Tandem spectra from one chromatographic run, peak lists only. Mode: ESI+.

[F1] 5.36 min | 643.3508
>50%: 333.1686 | 20-50%: 334.1714 | 5-20%: 197.1579	271.1785	279.0925	335.1733	335.2131	337.0991	351.1706	487.7792	510.2834	641.3911

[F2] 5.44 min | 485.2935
>50%: 261.1082	466.3160 | 20-50%: 146.0165	152.1133	227.1420	233.1535	262.1110	283.2015	284.6888	326.2723	337.2556	338.2551	412.2882	413.1602	413.2786	414.2956	430.2896	431.2806	449.3072	467.3132	470.2777	483.2687	485.2878 | 5-20%: 233.0711	237.1508	243.1875	263.1711	297.0946	319.2421	393.0998	414.2627

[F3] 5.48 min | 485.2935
>50%: 337.2548	412.2859	413.2677	466.3160 | 20-50%: 142.9257	169.0999	197.1216	223.1805	227.1468	245.0748	255.8678	279.0958	317.1690	319.2416	320.2453	338.2630	390.6555	393.0965	448.3013	449.3126	470.2843	471.3128 | 5-20%: 213.1603	233.0763	468.3188

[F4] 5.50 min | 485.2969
>50%: 265.1830	319.2389	337.2539	338.2552	412.2816	448.3061	466.3163 | 20-50%: 147.1555	149.1355	160.1115	245.1173	261.0795	261.1088	266.1899	269.1260	303.1487	366.7636	375.0972	413.2676	414.2904	430.2902	431.2935	467.3178	468.2893	470.2858	483.2792

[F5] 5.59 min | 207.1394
>50%: 96.0829	108.0805	122.0951	124.0736	145.0077	163.0203 | 20-50%: 105.0679	109.0911	110.0569	121.0893	126.0900	134.0980	135.0825	136.1056	145.0665	147.0831	153.0537	153.0888	164.1237	166.9551	177.1623	178.1627	179.1026	192.1715	193.1189	207.1354

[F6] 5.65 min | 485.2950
>50%: 412.2842	466.3166	485.2913 | 20-50%: 319.2427	337.2528	413.2878	430.2957	448.3057	467.3198 | 5-20%: 158.0769	159.1162	199.1444	201.1671	209.1310	213.1612	223.1525	224.1324	227.1441	227.1793	228.1517	239.1792	241.1999	243.1719	310.2562	320.2401	338.2520	424.2563	431.2897	432.3033	449.3117	468.3151	470.2873	474.2595	476.2943	476.7855	477.2943

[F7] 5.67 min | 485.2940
>50%: 337.2542	412.2856	413.2823	430.2953	448.2992	466.3141	467.3219 | 20-50%: 189.1282	213.1637	227.1427	319.2392	431.2948	449.3087	470.2807	476.2831 | 5-20%: 98.0245	134.1118	135.1164	158.0807	159.1177	199.1526	200.1560	209.1334	212.1299	226.1388	227.0447	237.1503	245.0818	247.1652	295.2072	301.0768	320.2562	333.1662	338.2516	414.2680	471.2945

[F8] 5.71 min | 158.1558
>50%: 158.1543 | 5-20%: 102.0936	106.9913 | <5%: 58.9967

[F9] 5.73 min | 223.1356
>50%: 223.1322 | 20-50%: 207.0333 | 5-20%: 107.0505	135.0801	147.0799	149.0224	149.0586	151.0761	159.1180	177.0545	177.1278	191.0012	205.1217	208.0351	209.0128	221.1924 | <5%: 59.0777	111.0587	122.0949	122.9777	123.0814	133.0622	135.1154	144.0980	151.0286	161.1121	169.0378	169.0835	175.9753	192.0043	196.9722	205.0141	205.1532	206.1247	207.0995	221.1185

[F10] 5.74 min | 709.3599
>50%: 357.0919	375.1021	393.1133	483.2052	484.2089	541.1636	597.2271	653.2881	709.3523 | 20-50%: 163.1113	279.0896	280.0921	297.0989	394.1169	505.1433	523.1493	542.1636	598.2357	654.2908 | 5-20%: 107.0488	149.0610	164.1132	261.0811	262.0799	376.1042	395.1103	413.1524	427.1421	431.1662	463.1288	485.2031	487.1893	506.1501	543.1738	579.2178	635.2833

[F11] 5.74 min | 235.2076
>50%: 235.2059 | 5-20%: 109.0617	136.0873	149.0957	181.0503	233.1819 | <5%: 122.0727	122.1017	135.0777	137.0940	163.1113	167.1041	182.0820	219.1391	219.1702	233.0761

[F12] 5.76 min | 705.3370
>50%: 279.0905	297.1018	483.2033 | 20-50%: 261.0808	375.1003	484.2072	653.2949 | 5-20%: 149.0578	163.1114	262.0794	280.0896	298.1100	315.1059	327.1638	333.1671	347.3590	357.0916	393.1183	413.1572	413.2007	431.1431	432.1632	447.2130	449.1846	482.8239	483.2942	485.2076	487.1248	505.1449	523.1542	541.1591	579.2155	597.2266	598.2282	635.2821	654.2946

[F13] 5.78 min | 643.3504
>50%: 333.1676 | 20-50%: 334.1702 | 5-20%: 335.1808	337.1043

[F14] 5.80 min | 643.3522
>50%: 333.1678 | 5-20%: 311.1908	334.1723	335.1819	336.1827	337.1031	338.1016 | <5%: 128.1523	149.0592	317.1818	331.1561	335.1212

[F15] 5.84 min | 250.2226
>50%: 250.2202 | 20-50%: 226.9767	235.1667 | 5-20%: 121.0987	123.0769	136.0868	137.0937	165.1252	178.1381	179.1535	185.0651	205.1580	209.1546	227.9280	248.1955

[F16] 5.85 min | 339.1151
>50%: 337.1057 | 20-50%: 337.1988 | 5-20%: 184.1246	249.1499	251.1560	279.0842	291.2460	293.1680	297.0638	297.1115	299.0820	337.2469

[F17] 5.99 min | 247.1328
>50%: 247.1321 | 20-50%: 136.0875	164.1148 | 5-20%: 121.1062	131.0850	133.0623	134.0955	135.0773	137.0967	138.1053	145.1036	149.0974	150.1018	151.0100	163.0171	163.1102	165.1288	173.1302	177.1273	181.0342	187.1093	209.0328	245.0723	245.1055	245.2655

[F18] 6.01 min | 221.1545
>50%: 149.0235 | 20-50%: 177.0517 | 5-20%: 73.0844	121.0270	121.0608	137.0583	147.0806	149.0934	150.0283	163.0160	167.0861	178.1664	179.1047	179.1766	207.0967	219.1374	219.1828 | <5%: 139.0353	144.1032	149.1335	165.0862	202.0907	219.1043

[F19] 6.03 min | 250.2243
>50%: 250.2226 | 20-50%: 149.0943 | 5-20%: 107.0822	113.9613	123.0839	135.0785	136.0890	137.0897	140.1291	150.1056	153.0759	156.0923	163.0191	163.1205	166.1190	171.1154	175.0791	175.1557	176.1442	178.9158	188.1161	204.1702	211.0029	235.1010	235.1716	235.2098	240.0639	248.0892	248.1748

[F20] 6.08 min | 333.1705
>50%: 333.1675 | 5-20%: 149.0597	277.1008 | <5%: 59.9631	105.0332	115.9895	135.1182	136.0675	147.1135	150.0600	160.0835	163.1091	165.0278	172.0142	195.0553	205.0860	206.0811	211.0268	220.1089	225.0385	225.1161	228.9922	233.0831	245.1226	268.2151	275.1679	277.0648	296.1903	297.1912	305.1586	308.8968	311.1071	315.1391	317.1742	331.1465	331.2638

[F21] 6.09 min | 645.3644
>50%: 333.1669	335.1826 | 20-50%: 334.1703	336.1881	337.1049 | 5-20%: 338.1096

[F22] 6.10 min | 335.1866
>50%: 333.1669	335.1834 | <5%: 147.0831	149.0588	181.0772	205.0346	205.0883	220.1071	277.1017	333.2753

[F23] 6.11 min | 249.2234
>50%: 249.2216 | 5-20%: 123.0778	136.0878	137.1003	150.1027	164.1225	207.1775	231.2021	247.1336	247.1688	247.2031 | <5%: 119.0838	121.0994	122.0695	135.0770	137.1436	149.0960	149.1356	154.1241	159.0844	163.0151	172.1158	189.0389	199.1148	205.0864	219.0846	222.1784	223.0369	232.1162	233.1202	233.1866	240.9833

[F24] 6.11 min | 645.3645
>50%: 333.1670	335.1823	337.1059 | 20-50%: 334.1697	336.1833 | 5-20%: 295.1939	311.1889	335.1190	338.1077	338.1529	339.1098 | <5%: 334.2408	337.1815	641.7061

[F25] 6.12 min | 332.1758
>50%: 149.0600	295.1906	296.1891 | 20-50%: 105.0340	147.0783	157.0861	165.0564	181.1281	239.1190	245.0540	249.1839	267.2000	289.0003	295.2196	308.8881	313.1779	317.1681 | 5-20%: 205.0752	221.1159

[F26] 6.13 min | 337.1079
>50%: 337.1053 | 20-50%: 335.1825 | 5-20%: 293.1742	335.2941 | <5%: 163.1111	208.1130	233.1005	235.2292	248.1519	261.1823	279.0826	311.1168	315.1605

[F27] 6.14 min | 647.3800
>50%: 337.1035 | 20-50%: 333.1723 | 5-20%: 164.1174	333.2532	335.1819	338.1057	492.1857 | <5%: 319.1820	334.1714	423.2683	647.3851

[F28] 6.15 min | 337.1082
>50%: 337.1049 | 20-50%: 335.1838 | 5-20%: 335.2945 | <5%: 145.0089	147.0831	253.0918	260.7068	266.1721	270.1873	293.1683	300.9648	301.1305

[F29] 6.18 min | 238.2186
>50%: 238.2165 | 5-20%: 105.0383	122.9734	123.0802	125.0847	136.1129	150.1296	163.0729	193.1892	205.0858	209.0567	211.0642	235.2028	236.2053 | <5%: 107.0881	109.0859	110.0661	122.1000	124.0748	126.0881	133.1032	137.1367	139.0962	140.1080	165.0604	177.0898	193.0752	220.2071	221.1575

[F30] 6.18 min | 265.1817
>50%: 265.1805 | 20-50%: 209.1169	263.2355 | 5-20%: 149.0961	150.1041	163.1129	191.1083	210.1231	219.1768	235.1329	250.1544	251.1596	263.1279	263.1690 | <5%: 107.0835	119.0848	121.0994	122.1039	123.0811	125.0954	135.0750	141.0560	151.1071	191.1400	198.9801	205.1207	205.1572	208.1031	208.1692	223.1242	223.1673	245.1385	249.1460	250.2154	263.2756

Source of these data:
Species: Cyanobacteria
Mass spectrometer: maXis
Preparation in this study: Crude extracts of field-collected cyanobacteria analysed by LC-MS/MS on a Bruker maXis instrument.
Method: maXis LC-MS/MS
Material: field-collected marine cyanobacteria crude extract
Dataset: Marine Cyanobacteria of Panamanian and Red Sea Origin
Keywords: cyanobacteria
Repository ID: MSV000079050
